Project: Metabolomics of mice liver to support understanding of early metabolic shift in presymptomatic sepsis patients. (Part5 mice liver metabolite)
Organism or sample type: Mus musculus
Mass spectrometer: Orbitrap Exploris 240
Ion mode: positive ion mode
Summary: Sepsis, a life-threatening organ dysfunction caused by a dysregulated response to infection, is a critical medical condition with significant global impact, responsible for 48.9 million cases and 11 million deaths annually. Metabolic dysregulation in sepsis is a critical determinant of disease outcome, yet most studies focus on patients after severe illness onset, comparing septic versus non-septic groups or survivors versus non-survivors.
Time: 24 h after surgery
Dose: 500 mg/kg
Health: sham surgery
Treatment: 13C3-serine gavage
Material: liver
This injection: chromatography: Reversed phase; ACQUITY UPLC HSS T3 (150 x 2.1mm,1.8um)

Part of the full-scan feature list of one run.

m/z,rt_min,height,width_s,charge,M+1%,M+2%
839.461,7.37,1.4e6,3,-,-,-
839.247,7.37,1.4e6,5,-,-,-
783.366,7.37,1.2e6,6,3,106,-
171.149,7.38,2.3e7,3,1,9,-
322.210,7.38,3.6e6,3,-,-,-
300.228,7.38,3.2e6,3,-,-,-
255.207,7.38,2.1e6,3,-,-,-
200.165,7.39,5.2e6,3,-,-,-
254.173,7.39,2.5e6,3,-,-,-
774.672,7.40,3.8e6,3,-,-,-
774.799,7.40,3.4e6,3,-,-,-
885.196,7.40,3.1e6,3,-,-,-
885.484,7.40,2.4e6,3,-,-,-
885.340,7.40,2.3e6,3,-,-,-
774.924,7.40,2.1e6,3,-,-,-
774.548,7.40,2.0e6,3,2,128,-
885.053,7.40,1.9e6,3,-,-,-
688.821,7.40,1.7e6,3,-,-,-
885.627,7.40,1.4e6,2,-,-,-
805.189,7.41,1.5e6,3,-,-,-
805.066,7.41,1.4e6,4,-,-,-
487.295,7.42,1.8e6,3,-,-,-
350.181,7.43,1.7e6,3,-,-,-
771.874,7.45,1.2e6,4,-,-,-
202.078,7.47,2.7e6,17,-,-,-
309.227,7.47,1.2e6,4,-,-,-
771.037,7.49,8.0e6,3,-,-,-
771.237,7.49,7.3e6,3,-,-,-
770.836,7.49,6.9e6,3,1,18,-
642.698,7.49,6.0e6,3,-,-,-
642.531,7.49,4.2e6,3,3,103,-
771.438,7.49,4.2e6,3,-,-,-
643.033,7.49,3.4e6,2,-,-,-
770.636,7.49,2.7e6,3,-,-,-
642.364,7.49,2.7e6,2,-,-,-
187.126,7.55,8.8e6,3,1,11,-
212.164,7.56,1.3e6,3,-,-,-
214.090,7.57,4.4e6,3,-,-,-
214.180,7.58,1.9e6,3,-,-,-
364.197,7.59,8.0e6,3,1,17,-
369.152,7.59,4.2e6,3,-,-,-
287.149,7.59,2.2e6,3,-,-,-
203.128,7.61,1.5e6,3,-,-,-
181.122,7.62,1.3e6,3,-,-,-
246.243,7.65,5.4e6,3,-,-,-
87.044,7.66,2.2e6,3,-,-,-
683.545,7.66,2.1e6,3,-,-,-
820.052,7.66,2.0e6,3,-,-,-
683.378,7.66,2.0e6,3,2,62,-
819.853,7.66,1.8e6,3,-,-,-
820.253,7.66,1.5e6,3,-,-,-
223.133,7.66,1.3e6,3,-,-,-
381.254,7.66,1.2e6,3,-,-,-
205.143,7.66,1.2e6,3,-,-,-
332.161,7.67,2.2e6,3,-,-,-
259.238,7.71,1.5e6,3,-,-,-
226.180,7.72,1.3e7,3,1,13,-
244.191,7.72,5.0e6,3,-,-,-
266.173,7.72,3.1e6,3,-,-,-
251.128,7.72,2.6e6,3,-,-,-
233.117,7.73,2.5e6,4,-,-,-
228.196,7.75,7.2e7,3,1,14,1
282.204,7.75,2.1e7,3,1,15,-
250.178,7.75,2.1e7,3,1,13,-
163.112,7.75,1.6e7,3,1,11,-
211.169,7.75,6.0e6,3,1,13,-
193.159,7.75,5.3e6,3,1,13,-
175.148,7.75,3.6e6,3,-,-,-
229.180,7.75,2.6e6,4,-,-,-
135.080,7.75,2.4e6,3,-,-,-
266.152,7.75,2.2e6,3,1,18,-
243.195,7.75,1.5e6,3,-,-,-
298.178,7.75,1.4e6,3,-,-,-
107.049,7.75,1.4e6,3,-,-,-
177.055,7.75,1.2e6,2,-,-,-
223.064,7.82,1.9e7,3,-,-,-
263.056,7.82,3.3e6,3,-,-,-
224.063,7.82,2.4e6,3,-,-,-
225.061,7.82,1.7e6,3,-,-,-
448.218,7.83,1.8e6,3,-,-,-
87.080,7.85,2.9e7,17,-,-,-
158.154,7.87,4.8e6,3,-,-,-
251.000,7.88,5.5e6,3,1,7,62
327.008,7.89,1.6e7,3,1,9,96
73.065,7.89,8.5e6,38,-,-,-
331.002,7.89,4.9e6,3,1,12,11
174.992,7.89,1.5e6,3,-,-,-
393.286,7.91,7.3e6,3,1,22,-
376.259,7.91,2.3e6,3,-,-,-
225.148,7.96,1.5e6,3,-,-,-
239.162,7.98,5.8e6,3,1,13,-
83.086,7.98,5.0e6,3,-,-,-
199.169,7.98,4.4e6,3,1,12,-
81.070,7.98,1.4e6,3,-,-,-
139.148,7.98,1.2e6,3,-,-,-
338.342,8.00,9.7e6,20,-,-,-
360.324,8.01,2.9e6,20,1,27,-
209.154,8.01,1.2e6,3,-,-,-
225.196,8.01,1.2e6,3,-,-,-
274.274,8.03,3.0e7,3,1,17,1
87.080,8.03,2.9e7,20,-,-,-
339.345,8.04,2.4e6,20,-,-,-
72.081,8.06,5.2e6,67,-,-,-
415.212,8.07,1.3e7,3,1,28,4
432.238,8.07,7.0e6,3,1,27,-
302.269,8.07,1.3e6,3,-,-,-
249.206,8.08,1.5e6,5,1,13,-
287.269,8.13,9.0e6,3,1,18,-
231.159,8.13,3.0e6,3,1,13,-
171.102,8.13,1.9e6,3,-,-,-
288.290,8.14,3.7e6,3,1,17,-
227.164,8.14,2.0e6,3,1,16,-
209.154,8.14,1.4e6,4,1,13,-
256.227,8.15,2.9e6,4,1,17,-
221.117,8.15,1.2e6,3,-,-,-
278.209,8.15,1.2e6,3,1,16,-
191.143,8.16,2.9e6,3,1,15,-
172.170,8.17,1.8e6,3,-,-,-
279.101,8.22,1.3e7,4,1,19,2
101.096,8.22,6.2e6,50,-,-,-
251.070,8.22,3.0e6,4,1,18,-
347.125,8.22,1.3e6,4,1,21,-
149.023,8.24,1.5e6,5,-,-,-
623.388,8.25,1.3e6,3,-,-,-
325.143,8.26,5.2e6,3,1,22,-
579.362,8.26,1.8e6,3,-,-,-
223.064,8.27,5.2e6,3,-,-,-
297.082,8.27,2.3e6,3,-,-,-
491.309,8.27,1.7e6,3,2,46,-
288.290,8.28,1.5e6,3,1,19,-
645.401,8.32,1.4e6,3,2,79,-
579.361,8.34,3.3e6,3,2,57,-
601.374,8.34,2.8e6,4,2,60,-
623.388,8.34,2.1e6,3,2,69,-
535.335,8.35,3.5e6,3,2,61,-
557.348,8.35,3.4e6,4,2,60,-
513.322,8.35,3.2e6,3,2,62,-
491.309,8.36,3.4e6,4,2,57,-
327.078,8.36,2.7e6,3,1,19,-
294.206,8.36,1.2e6,3,-,-,-
469.296,8.37,2.8e6,3,2,52,-
447.283,8.37,2.2e6,3,2,51,-
788.480,8.37,1.7e6,3,1,46,-
231.159,8.37,1.6e6,3,1,14,-
425.270,8.37,1.5e6,3,2,50,-
700.427,8.38,2.2e6,3,1,39,14
656.401,8.38,2.1e6,3,1,43,-
744.453,8.38,2.0e6,3,1,46,-
612.374,8.38,1.8e6,3,1,34,-
568.348,8.39,1.3e6,3,1,36,-
309.206,8.40,1.8e6,3,1,19,-
345.275,8.41,3.0e6,3,1,18,-
239.164,8.43,1.8e6,3,1,12,-
324.274,8.48,2.8e6,4,1,19,-
343.296,8.49,3.0e6,3,1,21,-
299.162,8.52,3.3e6,3,1,18,-
161.096,8.52,2.9e6,3,1,11,-
277.180,8.52,2.6e6,3,1,18,-
354.285,8.52,2.0e6,3,1,20,-
203.107,8.52,1.6e6,3,1,15,-
302.305,8.62,4.0e6,3,1,21,-
87.080,8.65,2.5e7,3,-,-,-
245.175,8.67,5.9e6,4,1,15,-
115.039,8.67,4.9e6,3,1,5,-
171.102,8.67,3.0e6,4,1,10,-
189.073,8.67,1.3e6,77,-,-,-
485.811,8.69,1.8e6,3,-,-,-
249.185,8.77,3.2e6,5,1,18,-
73.065,8.78,7.2e6,30,-,-,-
444.362,8.80,1.5e6,4,1,27,-
430.346,8.81,2.4e8,4,1,27,4
842.659,8.81,1.0e8,3,1,55,16
87.080,8.81,2.9e7,13,-,-,-
825.632,8.81,2.7e7,3,1,53,16
377.299,8.81,2.7e7,4,1,24,4
847.615,8.81,1.5e7,3,1,55,16
435.302,8.81,1.0e7,4,1,31,5
359.288,8.81,7.2e6,4,1,26,3
395.309,8.81,5.7e6,4,1,25,-
358.282,8.81,4.9e6,4,-,-,-
93.630,8.81,4.5e6,3,-,-,-
202.078,8.81,2.9e6,3,1,13,-
429.340,8.81,2.0e6,4,-,-,-
540.269,8.81,1.7e6,4,1,39,-
841.653,8.81,1.6e6,3,-,-,-
467.239,8.81,1.4e6,4,1,23,-
376.293,8.81,1.3e6,4,-,-,-
315.301,8.82,1.6e6,4,1,19,-
783.552,8.83,1.4e6,2,-,-,-
371.240,8.84,1.4e7,3,1,20,3
331.248,8.84,1.2e7,3,1,18,2
149.023,8.84,3.7e6,2,-,-,-
310.310,8.84,1.3e6,12,1,25,-
257.211,8.84,1.2e6,4,1,16,-
313.143,8.85,8.3e6,3,1,19,-
91.054,8.85,4.0e6,3,1,6,-
485.811,8.85,2.3e6,3,-,-,-
503.822,8.85,1.5e6,5,-,-,-
205.086,8.86,5.3e6,4,1,12,-
335.125,8.86,1.3e6,3,1,21,-
149.023,8.87,7.9e6,3,1,9,-
163.039,8.87,1.9e6,4,-,-,-
266.209,8.87,1.3e6,3,1,16,-
279.159,8.89,6.5e6,3,1,18,-
244.227,8.89,6.0e6,3,1,15,-
361.222,8.92,1.7e6,3,1,17,-
259.190,8.93,4.9e6,4,1,15,-
200.201,8.94,1.1e7,3,1,13,-
389.112,8.94,2.3e6,3,1,28,17
297.082,8.94,2.1e6,3,-,-,-
222.183,8.94,1.5e6,3,1,14,-
149.023,8.97,1.7e7,3,1,9,-
279.159,8.97,1.4e7,3,1,17,2
205.086,8.97,1.4e7,3,1,12,-
163.039,8.97,4.3e6,3,1,10,-
301.141,8.97,3.4e6,4,1,17,-
87.080,9.01,2.6e7,4,-,-,-
185.117,9.01,2.1e6,4,-,-,-
271.227,9.04,1.3e6,5,1,18,-
297.204,9.05,2.9e6,4,1,16,-
257.211,9.06,3.9e6,5,1,17,-
191.086,9.06,2.1e6,3,1,17,-
233.190,9.06,1.3e6,3,-,-,-
366.285,9.07,9.9e6,5,1,22,3
371.240,9.08,7.1e7,5,1,20,3
331.248,9.08,4.2e7,4,1,21,3
349.258,9.08,1.4e7,5,1,18,3
72.081,9.08,5.3e6,60,-,-,-
387.214,9.08,4.0e6,5,1,19,6
380.301,9.08,1.7e6,5,1,24,-
101.096,9.09,5.5e6,20,-,-,-
87.080,9.13,2.8e7,8,-,-,-
200.201,9.13,1.3e6,4,-,-,-
416.367,9.14,1.6e6,4,1,31,-
440.268,9.18,2.5e6,4,1,26,-
336.311,9.18,2.1e6,4,1,21,-
443.205,9.18,2.0e6,3,1,19,-
273.185,9.22,1.2e6,5,-,-,-
485.811,9.23,4.1e6,2,-,-,-
746.615,9.23,1.2e6,10,1,32,-
87.080,9.25,2.8e7,8,-,-,-
787.982,9.25,1.8e6,9,1,12,-
746.510,9.25,1.4e6,3,-,-,-
787.926,9.25,1.2e6,8,-,-,-
97.076,9.25,1.2e6,329,-,-,-
399.235,9.26,4.0e6,5,1,23,-
359.243,9.26,2.0e6,5,1,20,-
394.280,9.26,1.3e6,5,1,24,-
297.204,9.27,4.3e7,4,1,16,2
257.211,9.27,2.5e7,4,1,16,2
275.222,9.27,1.9e7,4,1,16,2
380.337,9.27,3.1e6,3,1,21,-
460.294,9.27,2.9e6,3,1,27,-
571.418,9.27,2.6e6,3,1,31,-
313.178,9.27,2.2e6,4,1,21,-
183.174,9.27,2.2e6,4,-,-,-
292.248,9.27,1.4e6,4,-,-,-
251.201,9.29,3.7e6,4,1,17,-
424.363,9.34,4.4e6,3,1,25,-
504.320,9.34,3.3e6,3,1,25,-
87.080,9.38,2.8e7,10,-,-,-
73.065,9.38,7.4e6,40,-,-,-
468.390,9.42,4.5e6,4,1,25,5
427.267,9.42,2.6e6,7,1,24,-
422.311,9.42,1.8e6,5,1,28,-
548.346,9.42,1.6e6,4,1,28,-
359.316,9.43,6.1e6,11,1,26,-
341.305,9.43,2.0e6,11,1,24,-
376.342,9.43,2.0e6,11,1,23,-
381.298,9.44,9.6e6,12,1,24,3
512.416,9.49,2.7e6,4,1,32,7
592.373,9.49,1.4e6,4,1,29,-
631.393,9.50,1.2e6,5,2,66,-
587.366,9.52,1.8e6,7,2,69,-
609.380,9.52,1.5e6,8,2,71,-
87.080,9.54,2.8e7,4,-,-,-
565.353,9.54,1.9e6,8,2,68,-
556.442,9.54,1.5e6,4,1,31,-
101.096,9.55,5.5e6,40,-,-,-
247.227,9.55,2.5e6,4,1,15,-
543.340,9.55,2.2e6,9,2,67,-
403.233,9.55,2.2e6,4,1,21,-
521.327,9.57,2.2e6,9,2,66,-
499.314,9.58,2.1e6,9,2,63,-
477.301,9.61,1.6e6,9,2,56,-
325.199,9.62,2.0e6,4,1,17,-
285.206,9.62,1.4e6,4,1,17,-
804.489,9.65,1.5e6,7,1,53,14
427.267,9.66,2.6e6,5,1,26,-
760.463,9.67,1.4e6,9,1,46,-
287.222,9.68,1.9e7,7,1,17,2
245.175,9.68,5.7e6,4,1,14,-
309.204,9.68,2.0e6,7,-,-,-
217.143,9.68,1.6e6,4,1,13,-
203.128,9.68,1.4e6,4,1,11,-
716.437,9.68,1.3e6,9,1,44,14
199.169,9.74,2.1e7,4,1,13,1
111.117,9.74,1.0e7,4,1,9,-
304.248,9.74,7.1e6,4,1,16,-
73.065,9.82,6.8e6,8,-,-,-
101.096,9.90,5.3e6,8,-,-,-
485.811,9.93,4.5e6,3,-,-,-
503.822,9.93,2.4e6,3,-,-,-
471.795,9.93,1.2e6,4,-,-,-
87.080,9.96,2.8e7,21,-,-,-
568.340,9.97,8.4e6,4,1,37,10
101.096,10.00,5.3e6,16,-,-,-
72.081,10.01,4.8e6,19,-,-,-
544.340,10.02,1.0e7,4,1,33,8
520.339,10.03,2.4e7,4,1,32,7
73.065,10.03,6.7e6,15,-,-,-
402.358,10.03,2.0e6,4,1,28,-
272.258,10.06,1.4e6,5,1,17,-
87.080,10.21,2.6e7,4,-,-,-
73.065,10.21,6.3e6,4,-,-,-
251.047,10.29,6.1e6,4,1,13,-
72.081,10.29,4.6e6,62,-,-,-
87.080,10.34,2.6e7,7,-,-,-
87.080,10.43,2.6e7,8,-,-,-
101.096,10.44,5.2e6,21,-,-,-
87.080,10.63,2.7e7,15,-,-,-
303.253,10.64,1.2e6,5,1,12,-
87.080,10.65,2.5e7,4,-,-,-
325.235,10.65,2.1e6,5,1,19,-
73.065,10.70,6.6e6,5,-,-,-
101.096,10.70,5.1e6,7,-,-,-
87.080,10.72,2.5e7,3,-,-,-
87.080,10.81,2.4e7,3,1,0,-
663.454,10.93,1.5e6,233,1,48,-
485.811,11.02,1.6e6,3,-,-,-
87.080,11.03,2.7e7,16,-,-,-
101.096,11.04,5.2e6,34,-,-,-
391.284,11.11,2.9e6,12,1,27,5
512.416,11.14,1.2e6,5,1,30,-
468.389,11.17,1.2e6,5,1,30,-
275.258,11.18,2.1e6,5,1,16,-
485.811,11.18,1.7e6,3,-,-,-
87.080,11.19,2.7e7,14,-,-,-
654.332,11.19,1.6e6,5,1,44,8
424.363,11.19,1.3e6,5,1,33,6
73.065,11.25,6.3e6,3,-,-,-
682.290,11.36,2.0e6,116,-,-,-
87.080,11.52,2.5e7,3,-,-,-
87.080,11.55,2.7e7,10,-,-,-
73.065,11.63,6.5e6,39,-,-,-
72.081,11.71,4.6e6,78,-,-,-
87.080,11.73,2.7e7,16,-,-,-
101.096,11.81,5.3e6,34,-,-,-
485.811,11.82,1.8e6,3,-,-,-
440.410,11.92,6.2e6,5,1,29,5
101.096,11.97,5.2e6,24,-,-,-
87.080,12.03,2.6e7,3,-,-,-
87.080,12.07,2.6e7,16,-,-,-
87.080,12.14,2.7e7,4,-,-,-
256.263,12.19,4.1e6,6,1,18,-
73.065,12.27,6.8e6,13,-,-,-
485.811,12.27,2.4e6,3,-,-,-
485.811,12.40,1.8e6,3,-,-,-
353.266,12.41,1.7e6,7,1,19,-
87.080,12.52,2.8e7,19,-,-,-
73.065,12.53,6.5e6,15,-,-,-
87.080,12.59,2.5e7,5,-,-,-
73.065,12.60,5.9e6,3,-,-,-
73.065,12.65,6.1e6,3,-,-,-
87.080,12.68,2.6e7,4,-,-,-
73.065,12.69,6.2e6,5,-,-,-
87.080,12.72,2.5e7,3,-,-,-
87.080,12.77,2.7e7,4,-,-,-
73.065,12.82,6.3e6,10,-,-,-
87.080,12.97,2.8e7,12,-,-,-
331.284,13.00,1.6e7,7,1,21,3
313.274,13.00,7.5e6,7,1,24,3
348.311,13.00,3.2e6,7,1,22,-
353.266,13.01,2.3e7,7,1,21,2
369.240,13.01,2.2e6,7,1,21,-
683.543,13.01,1.3e6,5,1,45,11
73.065,13.03,6.7e6,10,-,-,-
806.569,13.04,4.2e6,84,1,56,20
73.065,13.09,6.4e6,6,-,-,-
101.096,13.09,5.3e6,43,-,-,-
87.080,13.13,2.6e7,11,-,-,-
485.811,13.22,1.3e6,3,-,-,-
87.080,13.30,2.6e7,3,-,-,-
87.080,13.38,2.7e7,11,-,-,-
73.065,13.39,6.4e6,9,-,-,-
87.080,13.54,2.7e7,8,-,-,-
73.065,13.64,6.5e6,11,-,-,-
485.811,13.65,1.7e7,3,-,-,-
503.822,13.65,9.0e6,3,-,-,-
101.096,13.65,5.5e6,98,-,-,-
470.812,13.65,3.4e6,3,-,-,-
294.920,13.65,2.6e6,3,-,-,-
87.080,13.75,2.6e7,3,-,-,-
73.065,13.75,6.2e6,7,-,-,-
87.080,13.94,2.7e7,9,-,-,-
73.065,13.94,6.4e6,4,-,-,-
485.811,14.10,3.1e6,3,-,-,-
503.822,14.10,1.7e6,3,-,-,-
87.080,14.12,2.6e7,3,-,-,-
73.065,14.21,6.1e6,9,-,-,-
73.065,14.32,6.0e6,4,-,-,-
73.065,14.37,5.9e6,5,-,-,-
73.065,14.51,5.8e6,6,-,-,-
73.065,14.56,6.0e6,5,-,-,-
87.080,14.61,2.6e7,9,-,-,-
312.326,14.62,2.9e6,15,1,21,3
87.080,14.74,2.6e7,9,-,-,-
73.065,14.98,5.9e6,4,-,-,-
